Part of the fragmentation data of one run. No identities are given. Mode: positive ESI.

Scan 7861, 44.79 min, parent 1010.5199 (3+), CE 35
(922.927, 100.0) / (1392.937, 94.7) / (966.615, 38.1) / (1916.529, 33.1) / (1264.206, 26.1) / (1993.080, 15.6) / (1983.921, 15.0) / (1314.680, 13.5) / (1449.323, 11.9) / (1928.925, 11.9)

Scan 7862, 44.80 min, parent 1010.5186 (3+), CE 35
(923.059, 100.0) / (1393.001, 88.7) / (966.825, 46.8) / (1264.492, 29.2) / (1996.076, 11.0) / (1315.310, 9.0) / (929.050, 8.5) / (1164.397, 8.0) / (1986.075, 7.6) / (1449.527, 6.7)

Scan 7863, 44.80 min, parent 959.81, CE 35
(907.450, 100.0) / (941.763, 82.5) / (940.337, 45.3) / (912.687, 35.3) / (904.556, 34.4) / (917.136, 30.8) / (719.695, 25.2) / (888.578, 23.4) / (887.626, 20.1) / (719.049, 19.4)

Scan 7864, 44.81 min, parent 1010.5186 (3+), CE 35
(1990.438, 100.0) / (1899.665, 77.3) / (1948.336, 49.8) / (1991.714, 38.3) / (1943.941, 23.7) / (1999.520, 16.5) / (1986.246, 15.3) / (1984.683, 14.6) / (1992.693, 14.5) / (1931.030, 13.7)

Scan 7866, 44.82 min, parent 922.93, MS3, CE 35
(904.673, 100.0) / (883.779, 90.2) / (889.914, 84.1) / (895.667, 69.6) / (911.270, 61.4) / (612.245, 56.0) / (907.814, 44.5) / (890.558, 40.6) / (379.204, 38.8) / (785.596, 36.7)

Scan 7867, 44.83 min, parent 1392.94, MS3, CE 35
(1378.729, 100.0) / (1375.020, 75.9) / (1370.718, 60.2) / (1266.786, 22.2) / (955.640, 22.0) / (1369.736, 18.8) / (983.773, 13.8) / (761.520, 13.3) / (1247.718, 12.3) / (1360.213, 12.3)

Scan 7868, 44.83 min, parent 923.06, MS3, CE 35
(889.994, 100.0) / (895.719, 64.6) / (910.973, 38.3) / (848.128, 37.4) / (905.001, 31.2) / (872.577, 28.7) / (892.458, 26.6) / (884.386, 26.5) / (890.902, 26.2) / (740.145, 24.0)

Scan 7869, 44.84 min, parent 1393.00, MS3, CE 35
(1370.916, 100.0) / (1379.263, 90.3) / (1362.258, 63.9) / (1375.769, 32.9) / (1378.646, 30.3) / (1374.879, 30.2) / (1266.734, 29.3) / (983.751, 25.2) / (1206.195, 22.0) / (1296.362, 22.0)

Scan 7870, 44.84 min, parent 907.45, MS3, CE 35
(871.034, 100.0) / (871.884, 77.3) / (839.380, 39.5) / (284.861, 30.4) / (311.626, 16.8) / (616.878, 16.8) / (698.862, 15.4) / (838.495, 12.4)

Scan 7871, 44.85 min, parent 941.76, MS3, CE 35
(917.342, 100.0) / (909.829, 75.4) / (884.271, 56.2) / (667.154, 50.5) / (909.178, 32.7) / (615.758, 22.7) / (798.411, 18.0) / (509.065, 14.9) / (456.410, 12.9)

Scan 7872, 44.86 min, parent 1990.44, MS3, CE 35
(1976.928, 100.0) / (1962.837, 46.9) / (1897.891, 22.7) / (1985.619, 19.9) / (1922.329, 17.6) / (1852.914, 17.4) / (1957.213, 14.6) / (1836.501, 13.9) / (1963.852, 10.0) / (1937.053, 9.1)

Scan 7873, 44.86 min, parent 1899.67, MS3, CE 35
(1828.307, 100.0) / (1871.818, 63.8) / (1836.859, 61.7) / (1852.486, 57.3) / (1810.334, 38.5) / (1870.007, 30.6) / (1894.189, 30.2) / (1879.611, 28.4) / (1897.807, 28.3) / (1896.909, 28.1)

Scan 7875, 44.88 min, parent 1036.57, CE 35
(1001.029, 100.0) / (1022.215, 61.2) / (854.576, 45.2) / (983.762, 44.5) / (966.901, 35.1) / (916.719, 34.4) / (829.702, 27.9) / (562.240, 27.0) / (817.037, 18.9) / (636.768, 17.4)

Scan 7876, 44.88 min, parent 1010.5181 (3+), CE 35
(1392.855, 100.0) / (922.832, 87.2) / (966.545, 49.8) / (1264.131, 28.7) / (1207.675, 14.9) / (1314.656, 12.4) / (1255.396, 10.2) / (1449.370, 9.2) / (983.595, 8.7) / (1305.939, 8.4)

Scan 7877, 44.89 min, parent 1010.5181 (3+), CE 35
(923.000, 100.0) / (1393.043, 97.1) / (966.601, 44.7) / (1264.375, 26.0) / (1999.833, 21.0) / (1315.001, 17.1) / (1449.588, 11.8) / (1974.257, 8.9) / (1972.688, 8.1) / (1981.840, 7.3)

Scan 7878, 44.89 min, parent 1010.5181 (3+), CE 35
(1998.018, 100.0) / (1980.973, 48.2) / (1949.038, 45.2) / (1392.825, 36.3) / (922.785, 19.9) / (1974.048, 16.8) / (966.508, 16.7) / (1900.723, 16.2) / (1898.366, 15.4) / (1989.699, 12.7)

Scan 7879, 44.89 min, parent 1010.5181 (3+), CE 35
(923.230, 100.0) / (1393.197, 83.2) / (966.949, 52.9) / (1393.926, 23.2) / (1264.527, 18.6) / (1315.281, 11.2) / (1918.358, 9.9) / (929.185, 8.0) / (1449.866, 7.9) / (1164.419, 7.0)

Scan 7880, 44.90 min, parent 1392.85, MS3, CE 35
(1374.980, 100.0) / (1384.057, 72.9) / (1371.441, 59.6) / (1370.343, 57.9) / (1238.595, 38.4) / (1328.457, 33.8) / (1369.680, 32.7) / (1177.871, 31.9) / (983.517, 28.0) / (1356.799, 27.6)

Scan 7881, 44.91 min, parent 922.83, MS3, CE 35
(889.779, 100.0) / (884.211, 37.5) / (851.793, 33.5) / (887.189, 28.0) / (899.660, 27.5) / (410.496, 23.9) / (873.503, 22.0) / (844.422, 21.0) / (872.607, 17.8) / (567.607, 17.4)

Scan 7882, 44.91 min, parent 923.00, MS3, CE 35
(890.139, 100.0) / (804.586, 57.9) / (907.342, 54.8) / (785.398, 35.1) / (892.462, 33.8) / (911.069, 31.6) / (872.317, 30.8) / (905.131, 26.5) / (895.617, 23.8) / (850.841, 19.3)

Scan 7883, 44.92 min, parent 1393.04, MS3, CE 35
(1370.583, 100.0) / (1379.366, 90.3) / (1375.464, 85.6) / (1369.716, 79.3) / (1266.598, 67.6) / (1371.303, 57.0) / (1177.817, 52.7) / (1343.701, 48.6) / (528.307, 44.8) / (1319.276, 33.1)

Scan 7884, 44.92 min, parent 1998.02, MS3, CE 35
(1911.150, 100.0) / (1961.119, 64.5) / (1945.509, 31.8) / (1962.384, 25.6) / (1968.485, 22.0) / (1977.091, 20.7) / (1894.258, 19.2) / (1905.125, 18.2) / (1924.790, 17.9) / (1963.097, 17.0)

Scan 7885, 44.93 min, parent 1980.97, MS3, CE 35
(1960.583, 100.0) / (1978.831, 77.5) / (1956.886, 75.1) / (1977.581, 41.2) / (1946.147, 36.1) / (1967.830, 26.7) / (1963.332, 26.7) / (1866.715, 25.9) / (1962.025, 21.7) / (1902.327, 21.0)

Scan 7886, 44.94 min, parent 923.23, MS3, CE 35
(797.974, 100.0) / (892.401, 67.6) / (904.546, 67.2) / (852.268, 65.1) / (890.138, 59.0) / (785.703, 43.9) / (784.236, 32.3) / (905.304, 25.0) / (896.301, 18.8) / (537.783, 18.3)

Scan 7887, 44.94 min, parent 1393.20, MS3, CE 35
(1379.193, 100.0) / (1371.068, 49.5) / (1361.335, 44.5) / (966.464, 42.7) / (1199.833, 39.8) / (1353.282, 39.0) / (983.901, 34.0) / (1266.700, 31.0) / (1215.860, 26.2) / (1336.281, 25.5)

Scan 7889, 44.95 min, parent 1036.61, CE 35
(966.773, 100.0) / (983.157, 65.4) / (762.057, 40.4) / (816.029, 22.3) / (958.328, 22.0) / (893.230, 19.3) / (693.833, 17.9) / (1000.475, 16.0) / (834.669, 13.4) / (684.512, 13.2)

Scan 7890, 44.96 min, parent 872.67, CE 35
(753.903, 100.0) / (670.433, 68.8) / (851.365, 61.3) / (808.763, 48.6) / (546.107, 47.5) / (750.945, 41.4) / (795.914, 38.4) / (846.412, 36.4) / (758.048, 29.6) / (754.700, 27.4)

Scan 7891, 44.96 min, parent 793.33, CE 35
(754.341, 100.0) / (770.173, 80.4) / (762.129, 65.7) / (750.820, 58.8) / (718.863, 53.6) / (710.749, 47.3) / (757.303, 45.4) / (764.169, 35.6) / (755.294, 29.5) / (766.004, 28.6)

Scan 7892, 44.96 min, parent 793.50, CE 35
(772.197, 100.0) / (754.048, 47.8) / (770.109, 43.1) / (756.746, 41.5) / (752.309, 35.6) / (755.191, 35.4) / (762.111, 28.2) / (779.550, 20.8) / (697.847, 20.0) / (737.945, 17.2)

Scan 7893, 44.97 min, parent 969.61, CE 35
(941.923, 100.0) / (937.989, 54.2) / (829.784, 46.0) / (893.423, 43.4) / (939.480, 40.1) / (761.852, 33.0) / (833.114, 31.6) / (818.678, 31.5) / (938.670, 29.6) / (754.430, 28.3)

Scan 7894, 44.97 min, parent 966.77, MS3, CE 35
(866.919, 100.0) / (884.550, 80.9) / (762.027, 64.4) / (744.275, 37.9) / (879.626, 28.7) / (930.110, 19.6) / (472.706, 15.4)

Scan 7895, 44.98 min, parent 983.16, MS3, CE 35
(815.541, 100.0) / (562.341, 56.5) / (767.213, 19.4) / (973.379, 19.4)

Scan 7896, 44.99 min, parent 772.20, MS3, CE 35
(386.833, 100.0) / (252.077, 55.6)

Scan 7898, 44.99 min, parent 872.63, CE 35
(829.838, 100.0) / (835.126, 52.9) / (796.389, 33.4) / (754.827, 32.2) / (751.762, 30.4) / (750.636, 29.9) / (842.619, 28.3) / (861.334, 25.3) / (825.909, 24.6) / (752.795, 21.4)

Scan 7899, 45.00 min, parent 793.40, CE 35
(772.441, 100.0) / (751.115, 64.6) / (753.681, 62.0) / (761.991, 49.6) / (752.338, 42.8) / (730.297, 41.4) / (710.460, 41.0) / (736.741, 33.7) / (756.716, 33.3) / (732.171, 22.9)

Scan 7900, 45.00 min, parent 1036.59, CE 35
(966.619, 100.0) / (893.390, 26.8) / (884.592, 17.9) / (962.886, 13.5) / (929.037, 12.0) / (958.410, 11.5) / (983.477, 10.4) / (969.619, 6.9) / (998.986, 6.8) / (967.361, 5.9)

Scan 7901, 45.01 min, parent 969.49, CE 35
(942.802, 100.0) / (938.981, 37.7) / (751.513, 25.2) / (895.817, 22.8) / (935.458, 19.7) / (908.649, 17.8) / (953.529, 16.5) / (952.106, 12.8) / (614.779, 11.0) / (893.482, 9.9)

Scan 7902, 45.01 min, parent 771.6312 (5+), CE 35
(748.880, 100.0) / (756.804, 69.5) / (909.099, 66.5) / (998.234, 49.2) / (1939.224, 38.4) / (1021.834, 35.6) / (724.154, 29.4) / (727.421, 27.4) / (1976.392, 26.3) / (1895.056, 26.1)

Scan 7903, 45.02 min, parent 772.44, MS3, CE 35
(675.026, 100.0) / (432.805, 50.0)

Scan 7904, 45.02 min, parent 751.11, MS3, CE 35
(535.269, 100.0) / (583.474, 62.0) / (528.341, 30.7) / (253.377, 20.4)

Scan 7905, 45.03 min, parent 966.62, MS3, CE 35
(553.036, 100.0) / (570.971, 60.2)

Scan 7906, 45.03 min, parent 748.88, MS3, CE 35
(723.969, 100.0) / (687.298, 58.2) / (716.974, 52.1) / (650.763, 51.3) / (724.614, 18.3) / (712.328, 16.0) / (653.101, 11.8) / (620.808, 11.7) / (501.450, 10.9) / (680.161, 10.6)

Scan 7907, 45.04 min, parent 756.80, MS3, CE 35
(727.411, 100.0) / (641.469, 51.7) / (620.662, 44.7) / (717.307, 40.1) / (729.236, 37.0) / (687.454, 36.1) / (704.025, 24.6) / (582.739, 22.5) / (728.073, 22.0) / (698.282, 10.5)

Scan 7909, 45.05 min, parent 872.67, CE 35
(835.177, 100.0) / (835.968, 26.4) / (823.427, 25.2) / (829.634, 24.5) / (664.339, 24.4) / (847.115, 21.0) / (761.994, 20.9) / (861.114, 19.4) / (798.800, 19.2) / (805.937, 17.5)

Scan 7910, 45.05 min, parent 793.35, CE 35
(710.594, 100.0) / (753.727, 67.4) / (736.765, 49.0) / (755.193, 28.6) / (730.435, 28.3) / (770.573, 25.9) / (662.565, 25.3) / (688.229, 18.5) / (654.131, 17.0) / (322.389, 16.7)

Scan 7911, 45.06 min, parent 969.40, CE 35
(942.321, 100.0) / (938.762, 87.0) / (751.529, 72.4) / (907.159, 55.0) / (937.692, 38.5) / (939.735, 35.7) / (786.606, 32.6) / (951.302, 32.2) / (831.488, 30.2) / (887.722, 27.7)

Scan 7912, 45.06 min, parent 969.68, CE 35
(942.002, 100.0) / (750.983, 63.4) / (954.732, 52.8) / (761.866, 47.5) / (912.874, 30.7) / (829.777, 29.7) / (906.215, 27.1) / (670.235, 25.6) / (938.505, 22.0) / (955.459, 21.8)

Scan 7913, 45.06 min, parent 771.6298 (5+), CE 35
(748.898, 100.0) / (756.807, 95.0) / (909.156, 61.7) / (1988.502, 52.7) / (1021.873, 35.1) / (998.626, 34.3) / (727.455, 31.4) / (724.073, 27.0) / (965.057, 16.0) / (916.322, 14.9)

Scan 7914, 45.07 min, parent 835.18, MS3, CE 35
(802.967, 100.0) / (281.636, 60.6) / (574.805, 25.7)

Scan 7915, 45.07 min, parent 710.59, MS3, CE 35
(586.349, 100.0) / (661.073, 86.0) / (696.202, 84.0) / (645.700, 78.0) / (654.082, 73.2) / (596.626, 53.6) / (680.414, 44.9) / (646.928, 43.9) / (692.880, 38.6) / (355.139, 38.1)

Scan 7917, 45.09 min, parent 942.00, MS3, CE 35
(908.317, 100.0) / (913.038, 81.0) / (904.524, 62.1) / (308.549, 17.8) / (364.246, 13.4)

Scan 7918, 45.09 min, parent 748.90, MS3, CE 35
(687.327, 100.0) / (717.071, 87.5) / (650.519, 58.3) / (720.523, 30.0) / (724.497, 20.8) / (728.951, 20.2) / (723.868, 20.0) / (702.231, 18.6) / (722.865, 11.6) / (680.176, 11.5)

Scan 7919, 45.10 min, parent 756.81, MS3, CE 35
(727.384, 100.0) / (724.180, 50.1) / (687.324, 34.3) / (701.574, 31.5) / (717.221, 30.3) / (719.828, 16.9) / (680.314, 14.5) / (471.490, 10.8) / (728.830, 10.3) / (650.902, 7.9)

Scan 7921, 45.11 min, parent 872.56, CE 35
(835.592, 100.0) / (825.401, 56.4) / (751.543, 47.5) / (755.272, 46.1) / (836.348, 37.1) / (823.934, 34.7) / (797.213, 30.4) / (830.609, 28.6) / (854.824, 25.7) / (843.963, 25.5)

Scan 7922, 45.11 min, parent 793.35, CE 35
(710.762, 100.0) / (736.946, 49.6) / (702.338, 29.4) / (757.251, 20.8) / (747.922, 18.3) / (680.553, 16.4) / (772.319, 16.0) / (662.655, 14.8) / (571.867, 12.9) / (639.278, 11.9)

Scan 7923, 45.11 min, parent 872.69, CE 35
(786.438, 100.0) / (830.010, 96.5) / (795.703, 89.7) / (736.967, 54.6) / (730.451, 49.1) / (796.540, 47.8) / (787.872, 45.3) / (757.981, 43.2) / (797.216, 38.7) / (825.753, 30.3)

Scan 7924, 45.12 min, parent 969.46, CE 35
(942.280, 100.0) / (917.193, 60.5) / (829.722, 35.1) / (939.687, 34.6) / (670.402, 32.0) / (954.655, 29.4) / (945.637, 27.8) / (750.825, 26.1) / (897.656, 26.0) / (938.538, 26.0)

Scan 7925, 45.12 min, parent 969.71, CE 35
(829.621, 100.0) / (942.800, 57.0) / (750.738, 54.2) / (938.188, 53.7) / (670.398, 52.2) / (941.972, 49.5) / (893.198, 47.0) / (943.813, 30.2) / (799.189, 30.0) / (762.485, 28.4)

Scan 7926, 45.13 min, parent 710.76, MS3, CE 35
(653.959, 100.0) / (595.828, 65.3) / (520.935, 35.4) / (596.566, 31.0) / (476.665, 28.2) / (696.435, 20.5) / (539.618, 15.9) / (680.417, 14.7) / (325.888, 10.7) / (637.547, 9.3)

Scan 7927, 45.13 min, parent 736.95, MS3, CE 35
(719.045, 100.0) / (662.991, 92.4) / (385.337, 89.3) / (645.528, 78.7) / (549.453, 71.2) / (435.526, 59.8) / (654.154, 40.4) / (436.895, 37.2) / (208.968, 30.7) / (619.110, 19.2)

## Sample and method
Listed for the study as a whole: food metagenome, blank sample
Instrument: LTQ-FT (Thermo Fisher Scientific)
This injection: food: Liquid milk; organism: food metagenome
Study: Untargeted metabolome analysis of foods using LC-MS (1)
